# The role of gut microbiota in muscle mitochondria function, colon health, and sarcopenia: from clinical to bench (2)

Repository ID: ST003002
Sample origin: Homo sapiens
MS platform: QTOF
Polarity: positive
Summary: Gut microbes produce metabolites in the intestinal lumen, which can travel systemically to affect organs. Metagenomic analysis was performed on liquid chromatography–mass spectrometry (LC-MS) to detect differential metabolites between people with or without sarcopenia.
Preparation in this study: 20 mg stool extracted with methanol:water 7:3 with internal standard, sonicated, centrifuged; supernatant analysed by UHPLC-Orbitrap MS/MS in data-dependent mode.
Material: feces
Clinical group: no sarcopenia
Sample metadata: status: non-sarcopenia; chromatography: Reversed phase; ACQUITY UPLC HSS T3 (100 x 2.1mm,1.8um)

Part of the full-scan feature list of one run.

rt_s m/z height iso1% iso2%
107 136.1 8.3e3 6 -
107 173.2 7.5e3 9 -
108 120.1 1.8e5 5 -
108 166.1 1.4e5 6 -
108 131.0 5.0e3 - -
108 77.0 3.9e3 - -
108 107.0 3.6e3 - -
109 103.1 1.3e4 7 5
109 264.1 3.2e3 - -
109 149.1 2.0e3 - -
109 79.1 1.9e3 - -
111 189.1 2.1e3 - -
112 309.2 8.7e3 17 -
113 233.1 2.2e3 - -
113 154.1 9.1e3 7 -
113 203.1 3.4e3 - -
114 140.0 6.0e3 - -
114 231.1 3.0e3 12 -
115 203.2 2.2e3 - -
117 217.2 7.9e3 24 11
117 100.1 3.0e4 4 -
118 217.2 2.5e4 8 -
118 199.1 1.7e4 8 -
118 239.1 1.7e4 8 -
119 208.1 3.1e3 15 -
120 231.2 5.2e3 12 -
121 217.1 1.0e4 6 -
121 195.1 5.5e3 - -
121 182.1 5.3e3 6 -
121 160.1 3.5e3 - -
123 203.2 3.2e5 7 -
123 185.2 6.8e4 8 1
123 84.1 1.4e4 6 -
123 186.1 1.1e4 7 -
123 220.1 5.3e3 10 -
123 102.1 4.9e3 - -
123 168.1 2.8e3 11 -
123 242.1 2.1e3 - -
125 922.0 1.6e5 - -
125 295.2 6.3e3 27 -
